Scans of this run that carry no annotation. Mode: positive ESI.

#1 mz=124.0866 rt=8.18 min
Peak m/z|relative abundance
124.0874|100
107.0557|15

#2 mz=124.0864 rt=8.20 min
Peak m/z|relative abundance
124.0895|100
81.0778|4

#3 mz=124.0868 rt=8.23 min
Peak m/z|relative abundance
124.0863|100
124.0391|13
124.1500|10

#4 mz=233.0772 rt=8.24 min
Peak m/z|relative abundance
233.0779|100
190.1013|19
189.0511|14
147.0844|14
166.9841|13

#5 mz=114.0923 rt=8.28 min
Peak m/z|relative abundance
114.0896|100
114.1145|24
113.1103|16

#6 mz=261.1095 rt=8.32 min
Peak m/z|relative abundance
261.1100|100
259.2651|10
127.1120|10
222.1127|8
163.1133|8
219.1369|8
126.8988|8
217.0664|7
207.1451|4
191.8379|2

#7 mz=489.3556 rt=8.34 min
Peak m/z|relative abundance
233.1155|100
489.3566|100
97.1029|17
426.2422|14
431.3226|13
251.1273|13
317.2133|13
161.1039|12
234.1210|11
231.0724|10
277.1481|10
225.0457|10
241.2074|10
468.3401|10
233.0717|9
485.7597|9
408.3596|8
487.3851|8
328.0081|6
487.3016|6
208.9143|6
393.2063|5

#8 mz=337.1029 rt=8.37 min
Peak m/z|relative abundance
337.1042|100
321.3188|30
139.1093|24
142.1392|17
95.0882|16
304.3051|16
125.1348|15
199.1493|15
335.2865|14
296.2132|14
97.1007|13
151.0988|12
322.3209|12
101.0673|12
167.1744|12
203.1515|12
266.2567|12
268.1708|12
303.3228|12
322.3518|12
335.1715|12
109.1052|11
165.0850|11
335.2136|11
149.1298|11
254.2770|11
303.3470|11
332.0925|11

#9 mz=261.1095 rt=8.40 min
Peak m/z|relative abundance
261.1108|100
244.1170|27
225.1470|24
226.8895|23
170.1123|18
217.1424|18
220.1696|17
244.0952|17
176.1255|15
227.1565|15
159.1317|8
242.0460|5

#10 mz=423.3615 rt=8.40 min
Peak m/z|relative abundance
423.3593|100
121.1022|55
219.1741|54
179.1807|44
327.2737|42
161.1327|41
309.2756|36
176.1255|35
151.1502|33
163.1461|33
147.1160|29
405.3264|29
219.1513|28
245.2291|28
218.2384|27
270.2260|27
408.3430|27
111.0840|26
133.1015|26
259.2069|26
173.1491|25
269.2285|25
179.1433|24
204.1831|24
205.1561|24
217.2024|24
389.3258|24
167.1409|23

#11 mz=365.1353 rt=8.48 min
Peak m/z|relative abundance
365.1360|100
160.9965|25
335.7066|25
363.3268|23
117.0885|19
346.2345|13
363.2129|12
301.9549|5

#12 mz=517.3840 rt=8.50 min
Peak m/z|relative abundance
517.3820|100
261.1483|60
295.2001|30
397.0823|25
415.2300|24
204.1779|22
221.1611|21
235.1281|20
338.1192|18
515.3577|18
515.3842|18
349.1346|17
479.4386|17
201.1670|16
313.0139|16
261.0898|14
287.2748|14
329.0661|14
167.1104|13
299.2617|13
313.2712|12
497.8655|8
498.1055|5

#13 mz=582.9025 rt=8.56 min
Peak m/z|relative abundance
582.9108|100
173.1513|62
301.2073|43
581.3931|43
81.0294|40
117.0732|38
390.3756|38
572.4279|38
115.1120|37
580.4426|37
251.1712|33
255.2115|31
260.1312|31
383.2239|31
575.7106|31
291.1146|30
365.1389|30
273.1639|29
255.1544|28
279.2005|28
289.2454|28
372.2386|28
305.0907|26
161.0568|24
383.3643|24
397.3513|24
549.3984|24
567.4738|24

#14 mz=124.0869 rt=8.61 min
Peak m/z|relative abundance
124.0875|100
123.0866|14

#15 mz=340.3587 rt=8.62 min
Peak m/z|relative abundance
340.3564|100
88.0768|10
338.3441|8
151.1478|7
163.0723|6
161.9654|6
185.2071|6
338.1147|5
299.2990|5
338.3162|4
325.2544|4

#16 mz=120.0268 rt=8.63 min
Peak m/z|relative abundance
116.0304|100

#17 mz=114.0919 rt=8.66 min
Peak m/z|relative abundance
114.0924|100
97.0677|21

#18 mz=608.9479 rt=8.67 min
Peak m/z|relative abundance
173.1545|100
115.1110|89
608.9410|50
175.1351|47
272.1942|36
233.1744|33
81.0312|29
231.1919|29
607.4471|27
171.1270|27
117.0901|26
301.2232|26
337.1017|26
349.7635|23
176.1602|22
170.0190|22
270.2232|22
339.1451|21
371.2467|21
543.3879|20
593.4349|20
101.0875|19
229.1030|19
223.0605|19
576.3472|19
115.0780|18
230.8879|18
231.0713|18

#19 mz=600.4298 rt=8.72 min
Peak m/z|relative abundance
173.1531|100
115.1125|95
175.1335|66
117.0903|44
233.1774|25
81.0303|24
243.1755|24
214.1568|22
231.1944|22
365.2957|22
232.1992|20
307.2528|20
99.0812|20
581.4789|18
317.1778|18
600.4282|17
317.2397|16
349.2558|16
301.7268|16
108.0884|15
387.2661|15
429.2823|15
117.1337|15
191.9041|15
257.2105|15
389.2635|15
215.1774|14
173.1198|14

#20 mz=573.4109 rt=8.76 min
Peak m/z|relative abundance
317.1693|100
573.4093|85
318.1697|39
254.2134|25
439.3621|23
161.0290|22
313.2245|22
319.1957|22
365.1388|22
540.4956|22
558.4205|22
571.3799|21
461.2168|20
305.0906|20
571.7322|20
307.2510|19
570.0526|19
250.8556|18
229.1495|17
413.3360|17
269.1238|16
398.3681|16
295.3054|15
338.1000|15
297.2044|14
335.1478|14
391.1825|14
319.1524|14

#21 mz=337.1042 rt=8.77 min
Peak m/z|relative abundance
337.1047|100
335.1015|23
151.0620|22
302.0684|21
163.1079|17
198.2088|17
225.0453|16
321.3299|15
335.2936|15
335.1980|14

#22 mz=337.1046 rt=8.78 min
Peak m/z|relative abundance
337.1056|100
183.2097|17
167.1100|15
305.2090|15
173.1569|14
157.1234|12
235.2075|12
135.1172|11
335.1797|11
319.1383|9

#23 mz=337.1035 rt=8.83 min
Peak m/z|relative abundance
337.1043|100
335.1911|15
276.8726|10
137.1176|9
321.3085|9
125.0278|9
275.1621|9
279.0706|7
296.1479|7
317.2235|6
319.1738|5
319.2805|5

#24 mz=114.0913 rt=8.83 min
Peak m/z|relative abundance
114.0916|100
114.1078|16

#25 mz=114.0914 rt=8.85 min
Peak m/z|relative abundance
114.0920|100
96.0811|15

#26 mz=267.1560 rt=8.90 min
Peak m/z|relative abundance
267.1545|100
249.1286|27
249.2086|23
207.1846|21
213.1607|15
264.2681|10
206.8178|5

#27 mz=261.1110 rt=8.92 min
Peak m/z|relative abundance
261.1095|100
161.1023|23
116.9913|7

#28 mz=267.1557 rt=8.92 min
Peak m/z|relative abundance
267.1552|100
223.1017|27
117.0925|21
250.1779|19
179.1033|19
231.1720|17
265.1237|16
249.1364|15
251.1819|15
251.1522|14
151.1110|13

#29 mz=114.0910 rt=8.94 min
Peak m/z|relative abundance
114.0920|100
97.0988|11

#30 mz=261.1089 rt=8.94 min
Peak m/z|relative abundance
226.1519|100
215.8938|97
207.1416|93

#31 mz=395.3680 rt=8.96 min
Peak m/z|relative abundance
375.2115|100
105.0661|85
324.9597|70
377.3284|67
393.2292|64
133.0991|61
145.1007|61
261.2563|58
393.2608|58
393.3477|55
357.0367|48
276.2763|45
362.6654|36

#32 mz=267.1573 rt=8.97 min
Peak m/z|relative abundance
267.1557|100
231.1353|30
215.1365|26
249.1483|23
101.0691|18
265.1266|11
169.8056|9

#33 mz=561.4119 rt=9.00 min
Peak m/z|relative abundance
561.4059|100
390.2513|18
314.2825|13
313.2066|13
559.6205|12
374.9684|12
559.5173|11
465.3527|11
174.1539|11
439.0987|10
545.5394|10
173.1567|9
303.2183|9
249.1079|9
349.2487|9
532.2761|9
117.0924|9
298.3312|9
371.2332|9
425.3124|9
505.3389|9
306.2114|8
313.1361|8
334.9870|8
321.1796|7
331.2034|6
281.1334|6
337.0971|5

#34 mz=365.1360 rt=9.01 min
Peak m/z|relative abundance
365.1343|100
101.0571|14
245.1788|13
117.0967|12
348.2334|12
133.0784|12
363.3179|11
328.2093|11
145.0863|10
132.9842|9
349.3120|9
166.0919|8
363.2154|6
102.8851|6

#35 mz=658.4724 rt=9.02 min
Peak m/z|relative abundance
115.1121|100
173.1534|76
233.1728|68
231.1960|61
117.0917|60
175.1320|43
401.2241|23
272.1901|20
81.0332|19
411.3550|19
389.2505|18
447.2822|18
289.2356|17
349.2592|17
309.2294|16
429.2779|15
243.1561|15
214.1558|15
543.3899|14
135.0892|13
116.1160|13
249.2084|13
655.4840|13
101.0980|13
235.1753|13
269.7168|13
291.2231|13
483.3474|13

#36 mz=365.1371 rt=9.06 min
Peak m/z|relative abundance
365.1325|100
309.2011|21
101.0209|19
351.2346|18
193.1854|12
308.3158|12
331.1630|12
226.1544|11
291.1647|11
361.9710|8
362.2135|7

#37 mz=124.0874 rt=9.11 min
Peak m/z|relative abundance
124.0873|100
107.0638|5

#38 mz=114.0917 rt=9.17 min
Peak m/z|relative abundance
114.0908|100
84.4218|14

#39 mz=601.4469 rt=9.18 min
Peak m/z|relative abundance
317.1717|100
601.4384|61
411.3642|45
593.0654|31
317.1349|26
313.2670|25
181.1052|24
233.1231|24
283.2671|24
170.1123|22
263.1172|22
318.1704|22
319.1839|21
597.4042|21
299.1991|21
594.3998|21
116.1141|20
123.0804|19
365.1390|19
599.3674|19
137.0850|18
227.1985|18
337.2292|18
173.1412|17
259.1653|16
176.8319|15
374.9188|15
176.9114|15

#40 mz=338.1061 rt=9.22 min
Peak m/z|relative abundance
338.1073|100
173.1253|40
336.1947|40

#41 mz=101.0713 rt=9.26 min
Peak m/z|relative abundance
101.0705|100
95.8255|18

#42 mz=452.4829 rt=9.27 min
Peak m/z|relative abundance
452.4822|100
283.0199|21
125.0634|19
219.2100|18
332.9418|18
283.1539|17
210.1880|17
208.9138|16
256.2748|16
199.1378|15
307.1530|15
241.0831|12
267.1572|12
228.2294|11
270.2781|10
334.2039|10
327.2936|10
265.9802|9
450.3791|8
252.0143|7
253.1854|4

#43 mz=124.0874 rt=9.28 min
Peak m/z|relative abundance
124.0875|100
123.0883|8
124.1208|4
123.9900|3
124.1475|2

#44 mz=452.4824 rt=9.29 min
Peak m/z|relative abundance
452.4832|100
284.2866|15
101.0632|13
228.2261|12
256.2749|12
229.2079|12
214.9819|11
389.3765|9
435.3678|8
447.7206|8
347.2050|8
388.7677|7
432.2487|7
450.3962|6
115.0136|3

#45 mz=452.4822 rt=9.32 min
Peak m/z|relative abundance
452.4836|100
163.0750|19
200.2019|17
450.4434|15
228.2313|14
446.4328|11
284.8190|10
256.2690|8
245.1326|7
257.2730|7
407.3740|7
340.3304|6
229.2354|4

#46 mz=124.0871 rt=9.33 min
Peak m/z|relative abundance
124.0872|100
107.0618|3

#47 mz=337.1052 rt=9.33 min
Peak m/z|relative abundance
337.1033|100
212.2115|16
335.2212|13
188.1104|9
312.0595|8
102.0588|8
317.1778|7

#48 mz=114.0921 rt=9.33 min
Peak m/z|relative abundance
114.0914|100
98.0235|10

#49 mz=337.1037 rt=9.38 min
Peak m/z|relative abundance
337.1034|100
335.1856|14
101.0592|8
150.0625|8

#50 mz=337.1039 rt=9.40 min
Peak m/z|relative abundance
337.1052|100
335.2277|20
221.1811|10
125.0923|9
293.1872|7
266.9685|7
309.1632|6
173.1567|6
335.1917|6
150.0576|6
243.0661|6
321.1868|5
313.9755|4
332.2771|3

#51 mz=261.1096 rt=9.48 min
Peak m/z|relative abundance
261.1095|100
99.0797|22
107.9709|19
174.1000|16
227.1670|14
163.1724|13
137.0811|12

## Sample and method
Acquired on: maXis
Sample: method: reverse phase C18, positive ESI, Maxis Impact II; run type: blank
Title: Lululemon clothes study
MassIVE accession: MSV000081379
